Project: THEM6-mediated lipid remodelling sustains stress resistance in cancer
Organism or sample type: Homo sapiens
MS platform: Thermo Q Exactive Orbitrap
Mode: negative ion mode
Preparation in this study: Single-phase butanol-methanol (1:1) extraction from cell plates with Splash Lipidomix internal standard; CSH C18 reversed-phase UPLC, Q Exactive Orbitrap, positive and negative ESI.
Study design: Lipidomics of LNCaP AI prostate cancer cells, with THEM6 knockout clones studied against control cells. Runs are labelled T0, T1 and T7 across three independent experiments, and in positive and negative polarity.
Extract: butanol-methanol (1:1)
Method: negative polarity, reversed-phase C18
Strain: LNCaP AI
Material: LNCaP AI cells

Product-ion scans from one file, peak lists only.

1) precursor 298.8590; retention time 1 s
64.902:100|99.896:98|184.966:100

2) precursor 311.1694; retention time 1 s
72.991:2|102.137:2|122.896:1|183.012:2|186.833:1|311.169:100

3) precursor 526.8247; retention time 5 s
136.110:4|286.794:4|294.849:24|312.860:100|330.871:62|345.082:5|393.261:4

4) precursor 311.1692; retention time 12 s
60.846:1|183.013:1|211.191:1|311.169:100

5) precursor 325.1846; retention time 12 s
59.020:1|97.832:1|110.517:1|117.467:1|183.013:2|268.628:1|306.645:1|325.184:100

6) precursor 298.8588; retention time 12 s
53.093:58|62.330:61|63.740:66|88.417:80|103.101:92|195.564:100|197.854:97

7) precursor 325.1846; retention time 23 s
52.965:1|98.896:1|187.117:1|325.184:100

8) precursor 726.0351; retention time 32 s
78.959:13|198.918:10|216.929:4|240.928:10|282.038:13|300.049:5|312.950:5|323.027:3|384.982:5|401.998:34|402.995:3|424.977:18|444.006:17|495.020:5|516.031:3|585.052:9|606.076:11|628.058:100

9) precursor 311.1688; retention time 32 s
91.325:2|183.012:4|311.169:100

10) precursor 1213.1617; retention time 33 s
111.020:3|158.925:6|176.936:3|260.957:2|272.957:10|282.038:11|300.049:4|305.017:3|323.029:7|362.005:7|384.984:29|402.994:11|606.075:100

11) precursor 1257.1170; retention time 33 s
158.925:12|272.957:16|282.038:24|384.982:23|402.994:14|526.922:20|579.008:11|606.075:100|730.008:38|785.410:11|998.184:13

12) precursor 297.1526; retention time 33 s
91.963:1|93.067:1|93.074:1|144.107:1|208.932:2|237.091:2|297.153:100

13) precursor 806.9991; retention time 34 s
61.907:6|111.020:13|120.156:7|126.985:8|160.000:6|194.949:7|296.923:7|333.122:7|402.993:100|763.081:7|768.100:8

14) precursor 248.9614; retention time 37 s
112.986:100

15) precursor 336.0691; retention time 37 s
112.986:2|150.017:3|166.048:3|168.027:13|192.029:4|210.038:100|250.070:3|252.085:5|268.080:25|278.025:7|336.067:11

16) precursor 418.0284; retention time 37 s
112.986:12|128.035:5|160.007:10|181.989:22|199.016:11|214.048:6|304.053:39|316.053:11|350.041:100|372.022:4

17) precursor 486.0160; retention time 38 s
92.928:4|111.855:4|112.986:48|113.990:4|181.989:16|198.076:4|234.871:5|260.895:3|267.087:4|304.053:23|316.052:5|334.865:12|350.040:100|372.021:13|418.028:15|436.519:5

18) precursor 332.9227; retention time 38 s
112.986:100|180.973:4

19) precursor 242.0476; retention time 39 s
78.959:3|89.024:6|100.968:22|131.046:3|131.083:2|168.028:6|168.043:4|174.059:100|174.107:2|175.063:2|242.047:10

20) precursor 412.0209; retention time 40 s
56.957:7|81.959:8|92.928:10|160.008:9|176.910:41|244.897:38|260.893:45|310.870:11|320.025:13|328.059:100|328.879:13|366.015:20

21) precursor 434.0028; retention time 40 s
116.088:12|174.947:12|181.989:16|208.010:16|208.225:14|304.053:26|350.043:100|350.210:13|366.013:19

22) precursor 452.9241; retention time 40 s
50.836:7|51.458:8|63.700:7|68.995:19|71.703:9|95.195:9|112.986:100|130.295:8|371.468:10

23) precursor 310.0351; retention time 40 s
60.953:4|68.995:29|78.958:6|89.024:7|112.986:90|168.028:6|174.059:35|196.042:44|216.048:100|264.158:7|265.100:5

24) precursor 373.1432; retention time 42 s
59.013:15|75.107:6|75.992:7|113.025:7|178.058:8|255.080:100|269.112:8|373.143:71

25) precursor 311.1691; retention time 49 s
85.093:2|97.981:2|183.012:2|197.858:2|223.966:2|245.837:2|311.169:100

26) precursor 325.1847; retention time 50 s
61.510:2|66.634:2|73.567:2|78.181:2|84.838:2|91.317:4|111.992:2|142.684:2|233.656:2|302.000:2|325.184:100

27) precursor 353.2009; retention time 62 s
78.959:1|79.957:1|96.960:11|96.969:5|179.997:1|198.918:5|200.000:1|216.928:3|281.693:1|316.840:2|353.200:100

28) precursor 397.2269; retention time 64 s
64.875:1|86.625:1|94.049:1|96.960:9|397.226:100

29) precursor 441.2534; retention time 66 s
96.960:8|175.123:1|298.101:1|323.815:1|386.032:1|401.795:1|415.468:1|441.253:100

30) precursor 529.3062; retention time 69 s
94.887:3|96.960:10|168.971:3|311.213:3|529.306:100
